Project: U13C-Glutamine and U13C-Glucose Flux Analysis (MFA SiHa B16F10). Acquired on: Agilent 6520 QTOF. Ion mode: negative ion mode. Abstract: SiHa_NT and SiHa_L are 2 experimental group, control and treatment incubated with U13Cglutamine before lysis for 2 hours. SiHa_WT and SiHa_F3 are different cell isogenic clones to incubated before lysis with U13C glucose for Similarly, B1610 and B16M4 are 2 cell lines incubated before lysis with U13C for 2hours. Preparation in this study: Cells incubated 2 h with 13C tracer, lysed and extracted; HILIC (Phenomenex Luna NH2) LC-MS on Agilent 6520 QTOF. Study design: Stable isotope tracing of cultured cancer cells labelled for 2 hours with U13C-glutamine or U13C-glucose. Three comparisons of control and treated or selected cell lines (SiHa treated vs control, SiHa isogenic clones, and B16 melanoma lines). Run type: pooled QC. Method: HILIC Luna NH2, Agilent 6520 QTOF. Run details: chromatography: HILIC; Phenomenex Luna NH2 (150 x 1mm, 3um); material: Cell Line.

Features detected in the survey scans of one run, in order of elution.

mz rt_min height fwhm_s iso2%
783.554 3.55 1.4e3 33 -
286.102 3.55 1.3e3 38 -
291.090 3.55 1.3e3 9 -
355.286 3.55 1.1e3 15 -
705.988 3.57 1.5e3 15 -
85.030 3.58 3.6e3 88 -
371.137 3.58 3.5e3 17 -
688.537 3.58 1.8e3 24 -
825.556 3.58 1.7e3 43 -
739.520 3.58 1.6e3 61 -
726.511 3.58 1.6e3 30 -
693.471 3.60 2.5e3 24 -
469.115 3.60 1.4e3 55 -
765.553 3.62 2.8e3 46 -
733.508 3.63 3.1e3 29 -
95.014 3.63 1.7e3 75 -
787.551 3.65 3.6e3 23 -
725.508 3.65 2.9e3 30 -
376.144 3.65 2.4e3 17 -
280.981 3.65 1.5e3 34 -
740.529 3.65 1.3e3 13 -
339.191 3.65 1.2e3 10 -
535.308 3.67 2.5e3 24 -
353.149 3.67 2.2e3 10 -
339.112 3.67 1.5e3 39 -
826.563 3.67 1.4e3 25 -
694.477 3.67 1.4e3 32 -
509.308 3.67 1.2e3 8 -
407.145 3.67 1.1e3 6 -
833.639 3.68 3.5e3 20 -
356.174 3.68 2.0e3 9 -
284.038 3.68 2.0e3 43 -
465.311 3.68 1.6e3 6 -
397.331 3.68 1.4e3 16 -
786.526 3.68 1.3e3 21 -
723.502 3.70 2.3e3 31 -
376.148 3.70 2.2e3 17 -
282.033 3.70 2.2e3 45 -
325.305 3.70 1.3e3 13 -
286.999 3.70 1.3e3 14 -
